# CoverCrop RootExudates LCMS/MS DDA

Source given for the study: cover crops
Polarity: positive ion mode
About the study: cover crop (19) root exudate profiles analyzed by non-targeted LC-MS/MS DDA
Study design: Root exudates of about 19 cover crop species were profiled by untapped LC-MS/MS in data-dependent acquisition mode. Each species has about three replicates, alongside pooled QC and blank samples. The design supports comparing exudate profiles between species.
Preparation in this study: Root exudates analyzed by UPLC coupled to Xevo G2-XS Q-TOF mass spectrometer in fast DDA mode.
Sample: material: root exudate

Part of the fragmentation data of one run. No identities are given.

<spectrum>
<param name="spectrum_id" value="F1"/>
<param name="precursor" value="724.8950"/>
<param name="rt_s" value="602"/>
<mz>89.062 133.081 175.138 176.122 290.187 317.113 472.109 497.227 534.209 566.512 590.212 597.300 608.314 614.295 622.147 643.348 661.137 661.375 678.433 685.360 702.395 724.899</mz>
<intensity>3 2 2 2 3 3 3 2 2 2 2 2 2 2 2 2 2 2 2 2 5 100</intensity>
</spectrum>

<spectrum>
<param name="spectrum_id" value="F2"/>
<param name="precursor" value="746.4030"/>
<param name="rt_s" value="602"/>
<mz>131.070 133.084 189.165 227.201 227.213 228.209 239.148 247.182 271.222 381.105 414.258 453.130 454.135 506.163 529.550 558.877 606.508 617.127 728.274 728.557 742.705 746.401</mz>
<intensity>6 5 12 100 45 13 6 6 6 5 11 7 8 7 6 6 5 5 12 7 6 100</intensity>
</spectrum>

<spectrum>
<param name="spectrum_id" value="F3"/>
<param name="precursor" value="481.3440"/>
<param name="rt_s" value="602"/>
<mz>71.083 71.097 89.061 151.096 177.101 187.116 205.196 239.178 269.064 272.099 276.108 297.153 315.197 359.164 373.158 381.140 400.973 405.185 422.226 440.248 441.259 441.312</mz>
<intensity>42 96 100 50 42 62 46 46 50 50 46 50 60 58 56 60 46 48 54 80 74 60</intensity>
</spectrum>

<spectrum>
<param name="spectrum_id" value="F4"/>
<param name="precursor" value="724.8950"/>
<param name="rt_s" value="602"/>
<mz>237.114 310.144 339.175 371.150 388.225 401.389 403.256 412.886 419.209 508.652 511.278 549.041 574.361 577.778 589.320 608.792 620.503 621.417 648.410 667.407 707.398 724.902</mz>
<intensity>2 2 3 2 2 3 11 5 2 3 2 3 2 2 6 7 2 2 2 2 7 100</intensity>
</spectrum>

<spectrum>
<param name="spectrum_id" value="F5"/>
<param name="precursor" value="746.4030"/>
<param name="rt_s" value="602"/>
<mz>89.065 113.076 133.090 177.120 221.143 227.205 228.214 271.227 327.204 359.275 399.277 415.196 654.400 674.607 705.310 729.506 746.395</mz>
<intensity>4 6 6 3 3 100 5 5 3 3 4 4 3 3 7 6 25</intensity>
</spectrum>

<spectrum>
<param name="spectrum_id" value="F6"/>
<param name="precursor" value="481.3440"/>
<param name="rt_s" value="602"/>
<mz>85.104 89.058 133.086 148.067 160.073 177.107 185.117 237.084 276.105 277.099 337.198 338.293 342.797 354.134 372.163 403.241 411.209 437.212 441.129 441.289 441.315 452.777</mz>
<intensity>30 42 100 23 29 37 22 24 39 26 24 36 31 32 36 27 32 26 65 36 26 30</intensity>
</spectrum>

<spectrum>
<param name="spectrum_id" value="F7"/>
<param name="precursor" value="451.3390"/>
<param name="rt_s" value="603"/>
<mz>86.106 97.036 120.084 133.088 163.041 173.143 176.078 224.088 227.208 247.179 249.958 255.217 269.189 299.151 307.827 369.179 371.161 371.180 410.251 411.145 434.319 435.315</mz>
<intensity>6 7 7 5 6 15 6 4 5 7 7 4 6 5 5 8 100 21 5 9 8 5</intensity>
</spectrum>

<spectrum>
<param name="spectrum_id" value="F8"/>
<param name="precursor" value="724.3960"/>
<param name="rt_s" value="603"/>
<mz>341.187 357.207 377.272 395.329 428.233 433.073 473.121 482.926 514.127 544.263 556.352 591.343 600.983 602.941 624.883 651.229 655.142 665.320 681.217 683.362 683.428 724.390</mz>
<intensity>28 26 25 36 53 28 31 64 26 30 38 57 24 37 28 28 28 28 34 30 30 100</intensity>
</spectrum>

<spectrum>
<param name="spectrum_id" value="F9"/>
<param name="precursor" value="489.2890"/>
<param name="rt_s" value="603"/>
<mz>83.089 161.130 216.055 217.124 236.957 259.092 318.111 326.218 350.682 365.145 365.168 366.142 367.156 369.171 371.167 401.308 409.205 410.250 437.193 453.302 454.305 472.249</mz>
<intensity>15 15 15 20 15 14 14 15 34 36 15 100 65 18 74 18 17 18 32 81 26 13</intensity>
</spectrum>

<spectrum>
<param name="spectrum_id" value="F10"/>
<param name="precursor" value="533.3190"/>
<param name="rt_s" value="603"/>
<mz>114.092 125.020 135.080 159.124 223.054 237.109 246.162 267.178 273.145 274.242 280.191 301.099 336.150 342.195 365.144 365.163 381.236 478.225 488.148 504.318 513.453 529.861</mz>
<intensity>23 20 28 22 21 22 26 23 40 31 24 24 20 22 91 100 25 22 22 24 20 22</intensity>
</spectrum>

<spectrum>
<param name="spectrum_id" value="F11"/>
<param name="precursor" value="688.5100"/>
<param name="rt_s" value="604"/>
<mz>89.055 89.062 132.042 133.086 153.119 177.109 177.118 263.125 265.113 301.290 389.089 397.228 399.168 407.160 503.335 535.725 549.370 649.362 660.417 671.494 679.423 688.517</mz>
<intensity>15 19 10 100 15 18 14 9 22 9 10 8 10 8 12 21 9 25 30 44 40 32</intensity>
</spectrum>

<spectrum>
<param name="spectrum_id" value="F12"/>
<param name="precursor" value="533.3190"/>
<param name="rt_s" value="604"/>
<mz>109.101 118.071 188.881 217.076 249.201 251.129 261.134 279.161 298.020 312.702 344.194 351.237 353.209 365.157 366.154 369.136 384.091 393.160 447.755 461.169 515.319 533.315</mz>
<intensity>13 10 12 10 16 12 24 24 17 15 10 12 13 18 25 16 11 10 13 12 14 100</intensity>
</spectrum>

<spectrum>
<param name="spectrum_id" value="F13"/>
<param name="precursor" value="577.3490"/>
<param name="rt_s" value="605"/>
<mz>111.046 146.906 223.136 258.222 260.130 261.170 279.139 286.102 301.085 354.244 401.169 413.724 424.204 458.229 465.131 495.105 498.253 516.427 537.226 537.270 542.298 559.407</mz>
<intensity>41 37 48 70 39 37 57 43 70 37 100 71 87 37 39 66 48 46 59 48 37 80</intensity>
</spectrum>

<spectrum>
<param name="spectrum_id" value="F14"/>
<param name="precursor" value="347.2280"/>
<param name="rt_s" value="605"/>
<mz>84.959 121.073 131.094 133.100 137.098 164.977 218.845 221.050 221.123 223.082 257.217 283.249 287.154 289.190 298.253 305.186 307.128 307.199 307.212 330.215 331.135 336.265</mz>
<intensity>28 54 48 48 29 32 29 43 66 44 29 29 31 37 31 29 32 100 69 31 31 34</intensity>
</spectrum>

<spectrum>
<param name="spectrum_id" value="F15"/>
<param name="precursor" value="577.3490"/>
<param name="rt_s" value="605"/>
<mz>115.963 179.111 208.046 248.155 249.174 279.154 293.115 335.223 353.217 405.267 423.204 446.828 448.287 451.315 455.109 480.125 501.321 514.354 538.324 541.294 541.336 560.322</mz>
<intensity>41 31 25 26 32 27 53 23 38 24 25 35 41 30 24 26 23 30 30 28 100 24</intensity>
</spectrum>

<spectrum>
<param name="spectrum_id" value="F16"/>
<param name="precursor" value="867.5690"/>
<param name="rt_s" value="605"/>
<mz>429.270 480.147 483.232 505.349 507.248 597.683 610.287 657.323 665.370 717.533 725.922 739.397 749.306 791.583 807.286 821.183 825.411 850.521 855.510 867.567</mz>
<intensity>2 3 2 1 2 3 2 2 2 1 3 2 2 3 1 2 1 2 2 100</intensity>
</spectrum>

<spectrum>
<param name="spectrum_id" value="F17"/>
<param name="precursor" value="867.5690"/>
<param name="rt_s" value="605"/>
<mz>121.059 306.147 381.229 387.263 418.225 443.203 476.664 519.309 519.932 679.484 686.769 719.946 725.896 727.398 756.101 786.358 790.201 795.555 806.923 827.368 858.452 867.569</mz>
<intensity>1 1 2 1 1 1 1 1 1 1 1 1 2 2 2 2 1 1 1 1 1 100</intensity>
</spectrum>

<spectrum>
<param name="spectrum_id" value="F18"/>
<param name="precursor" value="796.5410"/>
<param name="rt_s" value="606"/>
<mz>155.991 375.187 383.306 451.124 463.251 478.865 510.096 547.290 610.982 663.554 669.685 675.099 698.303 714.319 715.322 720.039 738.512 753.300 760.142 760.208 778.403 796.546</mz>
<intensity>3 4 3 3 3 5 4 5 15 8 3 5 3 8 4 3 4 4 3 3 3 100</intensity>
</spectrum>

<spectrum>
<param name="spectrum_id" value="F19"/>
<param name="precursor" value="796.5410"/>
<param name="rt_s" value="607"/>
<mz>440.043 491.835 518.099 524.410 538.738 548.863 596.552 597.352 603.301 611.400 614.673 627.788 652.841 679.460 683.278 704.319 710.208 714.774 714.967 755.273 762.364 796.531</mz>
<intensity>14 9 8 27 9 11 14 9 10 11 12 25 11 9 10 22 27 14 13 10 15 100</intensity>
</spectrum>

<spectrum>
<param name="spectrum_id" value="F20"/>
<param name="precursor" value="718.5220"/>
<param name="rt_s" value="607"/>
<mz>86.110 89.060 89.068 133.083 133.090 177.112 199.213 221.149 243.241 309.197 332.302 371.161 384.405 419.339 439.068 441.232 481.379 547.322 650.466 701.516 713.366 718.516</mz>
<intensity>14 82 24 66 100 97 24 19 27 29 14 46 13 23 30 15 16 16 22 71 20 42</intensity>
</spectrum>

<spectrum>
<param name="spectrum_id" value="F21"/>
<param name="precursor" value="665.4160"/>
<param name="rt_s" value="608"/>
<mz>70.065 142.091 177.026 287.115 357.148 368.290 381.205 389.312 393.975 421.220 453.110 477.096 480.775 491.301 494.737 516.891 537.118 543.071 573.276 581.277 606.435 665.424</mz>
<intensity>2 2 2 2 2 2 4 3 2 2 2 3 2 2 2 2 2 3 4 5 2 100</intensity>
</spectrum>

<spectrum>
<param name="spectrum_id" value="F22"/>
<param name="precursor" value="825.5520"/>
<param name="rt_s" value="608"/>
<mz>60.960 230.128 332.258 333.109 340.194 411.146 469.136 508.904 515.248 545.247 567.430 579.328 658.909 679.253 682.299 703.953 730.792 769.129 783.941 794.174 821.069 825.547</mz>
<intensity>3 2 6 6 2 2 4 3 5 3 2 2 3 3 3 3 2 3 6 3 2 100</intensity>
</spectrum>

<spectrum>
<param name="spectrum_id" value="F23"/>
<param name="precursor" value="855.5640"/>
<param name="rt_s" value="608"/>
<mz>445.283 451.223 549.019 592.859 647.089 693.856 697.734 702.094 754.421 767.008 811.069 811.320 818.367 855.566</mz>
<intensity>1 1 1 1 1 1 1 1 1 2 1 1 2 100</intensity>
</spectrum>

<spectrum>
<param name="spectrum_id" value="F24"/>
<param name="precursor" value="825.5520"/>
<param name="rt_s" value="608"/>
<mz>294.152 393.969 446.776 457.112 461.193 487.024 489.682 498.024 503.111 508.925 532.269 544.969 548.345 583.356 627.239 682.500 715.451 741.363 757.697 758.099 782.449 825.559</mz>
<intensity>1 1 1 1 1 2 1 1 1 3 1 2 1 1 1 1 1 2 1 1 1 100</intensity>
</spectrum>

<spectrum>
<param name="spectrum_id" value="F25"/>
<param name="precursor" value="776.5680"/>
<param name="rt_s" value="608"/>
<mz>117.097 118.090 118.097 133.089 161.121 177.109 177.120 213.229 219.132 221.139 257.249 302.283 324.905 364.263 439.305 485.140 488.006 650.478 661.653 732.484 759.544 760.550</mz>
<intensity>33 24 17 100 25 25 51 27 16 25 16 18 16 16 15 17 15 17 16 18 77 44</intensity>
</spectrum>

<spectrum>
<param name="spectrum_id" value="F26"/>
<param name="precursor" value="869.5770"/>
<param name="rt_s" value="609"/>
<mz>250.177 418.220 435.139 528.730 591.216 598.790 609.259 628.384 670.399 767.404 768.009 775.645 779.377 783.275 785.905 787.128 788.985 829.334 830.360 832.328 866.213</mz>
<intensity>25 25 52 19 31 19 19 22 25 19 19 19 27 23 21 19 29 33 32 21 100</intensity>
</spectrum>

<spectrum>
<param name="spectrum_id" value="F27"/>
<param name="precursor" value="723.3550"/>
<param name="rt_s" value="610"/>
<mz>113.051 209.140 222.141 270.084 380.247 395.200 442.250 447.192 454.247 459.315 586.221 593.718 638.351 641.909 653.964 661.388 662.363 664.278 665.362 683.214 691.329 692.433</mz>
<intensity>89 73 54 57 62 68 57 57 76 51 54 54 84 100 57 65 51 59 68 59 51 65</intensity>
</spectrum>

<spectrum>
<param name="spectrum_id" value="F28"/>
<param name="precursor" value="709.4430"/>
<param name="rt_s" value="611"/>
<mz>161.134 179.139 219.079 242.945 294.023 322.203 370.253 396.199 467.202 483.176 495.110 541.118 593.115 617.924 623.267 624.271 639.295 667.380 695.843 709.444</mz>
<intensity>5 6 8 6 14 5 8 5 19 6 5 7 6 6 5 6 5 8 5 100</intensity>
</spectrum>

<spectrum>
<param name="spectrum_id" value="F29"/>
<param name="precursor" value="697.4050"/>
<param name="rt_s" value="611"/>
<mz>195.099 270.987 274.156 328.835 373.305 388.166 399.757 461.135 466.972 467.209 467.225 467.275 480.820 483.190 521.166 539.324 556.313 568.308 579.180 617.548 622.147 697.413</mz>
<intensity>5 4 5 4 6 5 9 4 6 8 19 4 4 6 5 6 5 4 4 8 6 100</intensity>
</spectrum>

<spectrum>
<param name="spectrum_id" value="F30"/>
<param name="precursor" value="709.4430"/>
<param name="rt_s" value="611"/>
<mz>67.057 209.054 213.168 218.018 267.259 287.078 365.067 383.035 404.224 450.265 467.229 468.216 484.175 504.832 524.279 588.645 622.915 650.468 668.284 669.203 674.967 707.409</mz>
<intensity>32 34 23 22 24 41 24 24 28 22 38 23 26 29 55 27 34 26 34 46 100 24</intensity>
</spectrum>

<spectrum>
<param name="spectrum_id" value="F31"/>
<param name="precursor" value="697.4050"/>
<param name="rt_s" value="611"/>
<mz>152.153 163.048 194.078 223.881 257.043 266.938 294.149 371.162 393.213 403.312 409.180 431.203 468.217 512.310 527.888 543.191 599.567 607.754 612.869 657.318 680.409 684.311</mz>
<intensity>68 62 53 59 65 56 53 62 53 74 56 59 65 59 71 88 62 56 100 76 68 56</intensity>
</spectrum>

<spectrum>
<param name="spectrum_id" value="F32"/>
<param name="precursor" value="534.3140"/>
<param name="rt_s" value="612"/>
<mz>198.970 222.149 225.130 232.157 261.169 325.736 337.824 355.084 365.117 367.166 403.209 408.282 418.322 448.050 452.939 455.225 467.185 467.220 499.201 502.353 512.286 517.354</mz>
<intensity>39 32 29 100 32 29 32 31 29 29 34 48 34 60 34 40 74 92 37 50 37 58</intensity>
</spectrum>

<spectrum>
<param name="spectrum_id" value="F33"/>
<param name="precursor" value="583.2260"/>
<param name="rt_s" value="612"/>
<mz>58.078 89.063 206.146 207.076 236.937 247.187 279.110 331.071 349.077 351.167 354.037 355.061 372.297 381.251 461.193 467.204 467.226 484.191 494.242 494.271 547.364 549.334</mz>
<intensity>5 7 5 4 9 4 4 4 6 7 7 9 9 5 100 15 18 4 14 7 8 4</intensity>
</spectrum>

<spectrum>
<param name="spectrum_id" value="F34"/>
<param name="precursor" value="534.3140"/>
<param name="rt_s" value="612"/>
<mz>156.998 255.159 258.005 272.967 280.084 310.150 311.083 321.188 343.200 355.084 361.272 373.252 389.090 412.683 413.024 441.071 447.297 447.315 467.194 467.207 468.308 506.307</mz>
<intensity>13 13 13 16 20 22 13 24 18 14 13 16 15 22 16 15 18 25 45 100 17 28</intensity>
</spectrum>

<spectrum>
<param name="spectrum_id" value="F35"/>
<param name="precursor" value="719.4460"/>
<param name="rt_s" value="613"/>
<mz>119.082 187.139 231.085 266.182 279.154 286.275 324.194 324.215 432.034 433.029 453.117 461.729 501.329 518.309 529.080 565.318 598.337 608.368 625.167 679.189 685.450 702.148</mz>
<intensity>30 29 23 31 100 28 29 24 50 33 26 52 42 23 53 30 24 44 26 31 24 29</intensity>
</spectrum>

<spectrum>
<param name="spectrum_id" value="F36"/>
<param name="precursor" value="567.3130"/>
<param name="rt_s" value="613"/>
<mz>105.037 124.079 210.148 251.115 270.295 287.189 301.085 307.091 312.118 347.125 399.187 443.795 467.214 467.306 468.206 482.222 483.175 486.242 486.258 505.403 523.304 534.347</mz>
<intensity>33 24 23 26 92 23 72 41 28 34 41 29 95 24 84 66 100 28 39 38 25 30</intensity>
</spectrum>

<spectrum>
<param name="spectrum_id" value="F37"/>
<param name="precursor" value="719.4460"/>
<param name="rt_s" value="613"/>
<mz>112.077 133.091 307.128 335.275 371.158 371.175 391.249 392.128 392.248 467.193 468.974 473.242 475.753 486.111 518.298 536.278 613.145 638.949 651.129 674.384 696.423 701.394</mz>
<intensity>46 56 59 100 63 51 49 46 85 61 56 59 66 59 56 56 54 56 63 68 83 51</intensity>
</spectrum>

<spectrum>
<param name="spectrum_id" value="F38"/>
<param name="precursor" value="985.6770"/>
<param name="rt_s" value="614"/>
<mz>124.075 467.204 541.259 592.354 610.263 790.465 817.259 847.504 866.719 908.336 945.354 947.264 951.633 967.477 978.529 979.527 985.669</mz>
<intensity>2 3 3 3 3 4 4 3 2 4 3 3 3 4 3 3 100</intensity>
</spectrum>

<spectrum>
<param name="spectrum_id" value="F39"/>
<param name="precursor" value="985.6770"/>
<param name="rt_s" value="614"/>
<mz>265.099 301.163 467.210 483.171 483.194 507.110 609.706 659.846 691.764 723.057 731.036 733.308 779.938 828.359 862.927 870.096 872.388 901.229 945.039 951.345 967.173 985.664</mz>
<intensity>3 4 4 6 6 3 4 9 5 4 4 3 4 5 3 3 6 4 3 8 5 100</intensity>
</spectrum>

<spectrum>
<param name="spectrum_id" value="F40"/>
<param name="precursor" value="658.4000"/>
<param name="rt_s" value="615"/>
<mz>155.112 207.135 270.053 353.217 354.215 396.103 402.253 403.110 403.346 430.132 431.190 456.117 495.028 538.358 543.295 610.368 612.273 613.351 614.286 617.253 640.443 641.122</mz>
<intensity>92 41 57 45 49 43 47 53 69 53 45 49 43 51 45 43 47 57 49 47 53 100</intensity>
</spectrum>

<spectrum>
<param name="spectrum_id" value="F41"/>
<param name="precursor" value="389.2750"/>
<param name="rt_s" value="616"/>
<mz>91.050 91.056 96.920 132.080 133.102 140.115 162.054 180.114 200.150 223.081 231.180 238.997 249.130 263.156 265.149 279.178 303.107 331.195 332.860 348.301 349.218 349.291</mz>
<intensity>47 82 47 41 49 45 41 45 41 75 71 53 51 41 45 51 41 57 75 76 100 65</intensity>
</spectrum>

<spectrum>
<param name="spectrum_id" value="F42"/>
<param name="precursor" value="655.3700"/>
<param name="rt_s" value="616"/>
<mz>123.121 124.088 133.139 258.826 265.169 279.043 346.108 347.177 356.204 371.171 376.312 381.167 387.162 424.324 429.131 458.294 481.798 569.185 580.449 615.316 637.415 655.370</mz>
<intensity>5 4 5 5 12 4 4 4 3 8 4 5 3 4 5 4 8 4 4 4 8 100</intensity>
</spectrum>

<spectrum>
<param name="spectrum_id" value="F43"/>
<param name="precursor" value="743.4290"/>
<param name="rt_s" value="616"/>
<mz>117.095 151.076 157.124 202.116 372.160 393.270 454.115 460.300 460.801 463.159 468.667 469.226 515.225 516.930 593.380 598.227 605.320 641.191 683.431 725.482 736.497 743.426</mz>
<intensity>4 3 6 4 3 3 3 5 4 3 3 3 3 3 3 6 3 3 4 3 3 100</intensity>
</spectrum>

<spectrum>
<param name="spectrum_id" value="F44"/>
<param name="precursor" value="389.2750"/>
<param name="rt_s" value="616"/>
<mz>80.947 137.039 149.133 164.034 167.120 174.112 195.078 198.091 222.138 248.158 262.221 266.215 289.193 289.989 296.327 307.234 343.215 344.267 349.216 371.266 372.210 379.171</mz>
<intensity>44 34 29 45 37 45 31 100 71 42 40 71 35 58 31 32 32 76 32 87 42 31</intensity>
</spectrum>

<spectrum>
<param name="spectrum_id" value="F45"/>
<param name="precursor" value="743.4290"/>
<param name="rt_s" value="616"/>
<mz>107.084 147.097 157.128 215.170 371.162 409.672 492.422 497.134 562.224 570.372 573.699 580.313 622.068 673.301 683.329 702.413 743.436</mz>
<intensity>2 2 4 3 2 2 3 2 3 2 2 2 2 3 2 2 100</intensity>
</spectrum>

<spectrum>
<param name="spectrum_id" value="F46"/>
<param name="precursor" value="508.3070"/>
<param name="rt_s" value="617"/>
<mz>116.089 159.096 259.137 299.002 303.150 311.097 318.892 322.114 343.062 356.077 357.098 367.806 385.117 385.818 386.117 386.140 429.367 452.303 467.199 467.217 468.207 508.305</mz>
<intensity>22 8 13 12 11 16 12 9 9 9 34 11 67 9 11 26 10 15 25 29 34 100</intensity>
</spectrum>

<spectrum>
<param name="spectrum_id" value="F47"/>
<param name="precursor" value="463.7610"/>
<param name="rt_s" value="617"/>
<mz>89.056 107.972 127.044 130.088 179.111 205.119 212.981 265.173 270.885 308.111 349.274 373.206 378.195 385.287 385.301 386.298 390.220 411.017 413.208 419.247 447.306</mz>
<intensity>5 3 5 4 3 5 4 6 4 3 4 3 3 71 100 3 3 5 5 6 3</intensity>
</spectrum>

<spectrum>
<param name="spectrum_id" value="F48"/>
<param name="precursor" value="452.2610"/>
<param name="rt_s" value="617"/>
<mz>159.071 179.109 197.140 239.097 355.226 369.315 371.162 388.723</mz>
<intensity>4 4 3 3 4 9 100 9</intensity>
</spectrum>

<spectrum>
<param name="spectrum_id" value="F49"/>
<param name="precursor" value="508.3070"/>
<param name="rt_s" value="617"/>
<mz>151.077 170.091 189.055 221.032 242.954 275.094 301.021 318.688 355.076 367.814 383.104 384.105 385.097 385.116 427.243 463.742 467.207 468.204 468.228 474.833 485.282 491.319</mz>
<intensity>22 11 20 15 14 12 11 16 33 27 29 13 22 100 21 12 87 24 11 24 18 15</intensity>
</spectrum>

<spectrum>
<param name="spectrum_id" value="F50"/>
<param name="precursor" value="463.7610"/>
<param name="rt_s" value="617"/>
<mz>89.060 241.113 344.152 385.289 424.286</mz>
<intensity>4 3 4 100 3</intensity>
</spectrum>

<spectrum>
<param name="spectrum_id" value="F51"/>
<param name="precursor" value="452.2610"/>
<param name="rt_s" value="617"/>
<mz>86.069 103.077 247.211 371.164</mz>
<intensity>6 4 3 100</intensity>
</spectrum>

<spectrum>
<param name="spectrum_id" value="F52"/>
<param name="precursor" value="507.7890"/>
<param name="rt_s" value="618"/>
<mz>118.071 125.103 206.040 210.159 213.039 270.858 313.139 321.142 327.039 343.056 367.816 381.190 384.829 385.120 426.771 427.184 436.660 467.194 467.209 467.310 468.208 480.299</mz>
<intensity>26 24 25 23 21 25 40 24 80 59 29 25 21 75 90 22 25 71 100 59 33 33</intensity>
</spectrum>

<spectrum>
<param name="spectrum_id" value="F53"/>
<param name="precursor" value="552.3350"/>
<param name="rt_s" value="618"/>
<mz>114.095 119.083 195.136 209.126 216.099 247.134 255.155 286.000 352.969 353.277 357.047 371.173 419.294 425.772 425.992 447.256 453.501 454.115 459.298 481.241 521.232 523.793</mz>
<intensity>57 47 62 100 83 41 41 49 49 47 47 47 58 45 47 40 45 40 74 40 40 47</intensity>
</spectrum>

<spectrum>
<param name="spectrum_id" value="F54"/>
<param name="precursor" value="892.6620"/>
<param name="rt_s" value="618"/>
<mz>115.081 117.093 173.124 175.131 176.138 219.181 233.178 291.215 297.197 349.273 524.387 527.392 551.198 571.334 610.474 615.365 719.327 751.292 876.635 884.471 886.003 892.663</mz>
<intensity>10 87 7 81 8 7 23 13 6 7 7 6 6 6 9 8 7 6 14 9 12 100</intensity>
</spectrum>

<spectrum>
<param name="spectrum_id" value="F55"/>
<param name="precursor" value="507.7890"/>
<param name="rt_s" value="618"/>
<mz>70.071 96.089 116.108 142.058 145.067 278.234 295.212 311.152 327.035 365.102 381.207 382.199 383.103 385.112 385.124 389.255 420.283 426.160 427.244 439.288 467.168 467.211</mz>
<intensity>17 15 23 15 16 30 29 15 17 24 31 17 17 42 100 16 15 15 17 29 17 28</intensity>
</spectrum>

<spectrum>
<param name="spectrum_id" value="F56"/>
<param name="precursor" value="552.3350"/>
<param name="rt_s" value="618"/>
<mz>96.920 97.063 102.057 133.091 172.884 188.101 196.869 218.084 229.045 313.024 331.232 344.147 350.170 370.089 371.171 420.215 435.275 449.761 449.948 492.391 507.166 511.038</mz>
<intensity>41 48 55 43 86 91 68 48 45 45 45 70 45 61 50 45 48 57 52 45 100 64</intensity>
</spectrum>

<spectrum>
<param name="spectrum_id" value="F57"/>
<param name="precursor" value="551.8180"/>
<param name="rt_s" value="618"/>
<mz>83.084 117.084 189.052 191.144 195.106 236.115 237.195 310.148 326.849 331.173 339.177 348.215 371.184 385.289 449.238 465.285 465.423 476.916 512.277 534.316 541.011 551.818</mz>
<intensity>7 9 8 8 8 8 10 10 12 8 8 7 18 8 8 8 8 23 9 10 8 100</intensity>
</spectrum>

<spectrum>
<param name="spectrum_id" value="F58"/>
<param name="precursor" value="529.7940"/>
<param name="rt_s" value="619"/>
<mz>89.058 93.072 124.081 136.054 173.031 173.118 251.122 291.238 293.158 312.957 335.164 365.155 377.264 393.237 399.191 399.207 488.242 489.238 496.808 499.843 513.195 518.736</mz>
<intensity>36 21 18 30 19 25 22 46 28 25 16 28 28 23 19 16 23 100 19 22 24 18</intensity>
</spectrum>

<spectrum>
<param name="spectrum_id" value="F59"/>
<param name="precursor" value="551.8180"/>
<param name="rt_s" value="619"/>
<mz>99.086 155.092 158.098 167.990 185.110 232.937 264.132 311.033 342.011 342.704 355.168 371.163 375.233 384.179 427.153 484.188 493.265 507.251 508.131 511.333 511.361 534.471</mz>
<intensity>53 45 95 53 47 62 100 55 65 50 50 62 47 47 47 90 75 53 50 82 67 62</intensity>
</spectrum>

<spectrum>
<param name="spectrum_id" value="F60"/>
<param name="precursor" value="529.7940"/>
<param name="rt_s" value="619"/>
<mz>160.982 163.150 174.076 191.088 223.171 262.087 333.129 341.239 344.810 357.254 365.150 372.175 374.189 387.138 431.218 434.837 435.259 447.289 477.781 487.777 489.235 503.272</mz>
<intensity>47 49 40 100 51 38 60 45 51 38 44 38 44 44 93 60 40 42 40 44 58 44</intensity>
</spectrum>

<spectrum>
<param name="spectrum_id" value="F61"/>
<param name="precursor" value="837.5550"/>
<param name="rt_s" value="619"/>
<mz>131.076 171.964 193.195 267.173 317.241 338.768 391.061 442.268 454.268 519.130 535.632 553.686 629.380 653.109 672.934 718.029 750.663 803.134 837.560</mz>
<intensity>2 2 2 2 2 3 2 2 2 2 2 2 2 2 2 2 2 2 100</intensity>
</spectrum>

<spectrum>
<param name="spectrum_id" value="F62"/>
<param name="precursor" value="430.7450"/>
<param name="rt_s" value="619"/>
<mz>69.067 109.082 157.068 173.139 178.129 195.113 246.984 251.026 281.254 301.153 311.289 311.301 327.225 347.232 348.239 350.253 371.168 371.248 391.223 396.260 412.315 414.280</mz>
<intensity>26 41 39 26 30 55 29 52 32 32 33 38 52 30 45 42 29 28 100 43 41 35</intensity>
</spectrum>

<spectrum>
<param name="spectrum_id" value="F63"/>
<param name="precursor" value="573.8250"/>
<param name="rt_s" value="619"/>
<mz>133.090 155.109 225.076 233.179 267.069 268.965 288.163 297.240 303.233 309.194 401.122 432.151 442.155 456.961 469.236 490.240 500.314 500.792 533.330 534.173 539.330 557.325</mz>
<intensity>37 29 73 37 31 29 38 31 34 35 32 35 34 32 93 32 54 69 41 49 37 100</intensity>
</spectrum>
